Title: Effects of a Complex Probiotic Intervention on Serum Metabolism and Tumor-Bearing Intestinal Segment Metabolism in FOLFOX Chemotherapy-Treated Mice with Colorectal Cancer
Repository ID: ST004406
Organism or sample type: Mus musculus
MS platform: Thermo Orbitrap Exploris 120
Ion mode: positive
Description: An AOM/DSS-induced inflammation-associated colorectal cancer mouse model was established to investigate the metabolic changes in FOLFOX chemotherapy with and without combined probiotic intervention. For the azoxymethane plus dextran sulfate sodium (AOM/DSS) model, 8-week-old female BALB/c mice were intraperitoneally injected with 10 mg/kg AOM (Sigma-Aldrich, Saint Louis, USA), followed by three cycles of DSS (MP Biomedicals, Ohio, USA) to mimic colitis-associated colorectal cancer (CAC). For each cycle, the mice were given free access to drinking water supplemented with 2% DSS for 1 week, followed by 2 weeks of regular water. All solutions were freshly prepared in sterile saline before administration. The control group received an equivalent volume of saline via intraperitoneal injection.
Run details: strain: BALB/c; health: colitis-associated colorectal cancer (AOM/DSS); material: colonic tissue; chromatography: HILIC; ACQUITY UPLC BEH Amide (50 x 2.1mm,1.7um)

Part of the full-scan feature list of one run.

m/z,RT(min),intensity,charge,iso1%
264.053,1.45,6.1e5,-,-
331.161,1.45,5.8e5,-,-
289.150,1.45,5.2e5,-,-
798.538,1.45,4.1e5,1,52
306.965,1.45,3.9e5,-,-
470.326,1.45,3.2e5,-,-
822.537,1.45,3.0e5,-,-
327.107,1.45,2.7e5,-,-
190.050,1.46,9.4e5,-,-
353.143,1.46,6.1e5,-,-
99.055,1.46,4.7e5,-,-
125.071,1.46,4.0e5,-,-
272.100,1.46,3.1e5,-,-
369.116,1.48,7.4e5,-,-
97.076,1.48,5.8e5,-,-
303.165,1.48,3.0e5,-,-
392.217,1.49,8.9e5,-,-
451.361,1.49,8.5e5,-,-
796.525,1.49,7.7e5,-,-
122.081,1.49,4.3e5,-,-
96.922,1.49,3.8e5,-,-
432.383,1.49,3.6e5,1,32
730.538,1.49,3.3e5,-,-
235.119,1.49,3.2e5,-,-
341.122,1.49,3.1e5,-,-
463.282,1.49,3.1e5,-,-
83.060,1.50,2.4e6,-,-
187.069,1.50,9.6e5,-,-
165.087,1.50,4.5e5,-,-
105.066,1.50,4.3e5,-,-
538.351,1.50,4.2e5,1,33
112.896,1.50,2.9e5,-,-
113.046,1.50,2.9e5,-,-
203.043,1.50,2.9e5,-,-
164.057,1.51,1.6e6,1,7
388.227,1.51,6.9e5,-,-
204.043,1.51,3.1e5,-,-
412.342,1.52,9.7e5,1,27
446.326,1.52,7.8e5,-,-
213.123,1.52,2.8e5,-,-
